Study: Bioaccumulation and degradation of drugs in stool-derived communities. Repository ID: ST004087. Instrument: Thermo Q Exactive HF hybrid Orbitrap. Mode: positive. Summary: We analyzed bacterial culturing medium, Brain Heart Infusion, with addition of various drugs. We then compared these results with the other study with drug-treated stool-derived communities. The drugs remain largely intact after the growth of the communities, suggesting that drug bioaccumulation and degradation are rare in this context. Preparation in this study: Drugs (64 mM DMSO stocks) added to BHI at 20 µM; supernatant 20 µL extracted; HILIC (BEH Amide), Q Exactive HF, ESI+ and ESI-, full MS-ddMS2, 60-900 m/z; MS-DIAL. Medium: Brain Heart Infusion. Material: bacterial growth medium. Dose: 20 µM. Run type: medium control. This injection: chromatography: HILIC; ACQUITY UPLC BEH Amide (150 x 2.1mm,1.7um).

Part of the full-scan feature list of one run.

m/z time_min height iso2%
312.1343 1.50 2.0e6 -
497.1622 1.51 4.3e5 -
178.0975 1.51 1.4e6 -
181.0608 1.51 1.1e6 -
572.3079 1.51 6.8e5 -
198.0874 1.51 6.5e5 -
127.0391 1.52 9.0e5 -
218.0847 1.53 7.9e5 -
130.0864 1.53 3.7e6 -
154.0863 1.53 3.0e6 -
267.1453 1.53 2.8e6 -
105.0701 1.53 2.8e6 -
118.1228 1.53 1.6e6 -
290.1533 1.53 1.6e6 -
142.1227 1.53 1.3e6 -
229.1222 1.53 9.3e5 -
239.1754 1.53 6.3e5 -
287.1635 1.53 6.0e5 -
151.1230 1.53 4.0e5 -
61.2732 1.53 3.9e5 -
104.1073 1.54 3.7e6 -
181.0971 1.54 1.3e6 -
426.1905 1.54 7.5e5 -
202.1802 1.54 4.1e5 -
154.0499 1.55 4.5e5 -
191.0485 1.55 2.8e6 -
558.2924 1.55 4.2e5 -
256.1181 1.55 3.9e5 -
174.0761 1.55 3.3e5 -
332.2003 1.56 8.0e5 -
125.0904 1.56 7.9e5 -
433.1753 1.56 3.5e5 -
94.0655 1.57 3.3e6 -
154.0975 1.57 1.7e6 -
230.0482 1.57 1.3e6 -
225.1233 1.57 8.2e5 -
134.0965 1.57 4.7e5 -
224.9957 1.57 4.7e5 -
305.1527 1.57 3.7e5 -
121.0762 1.58 1.6e6 -
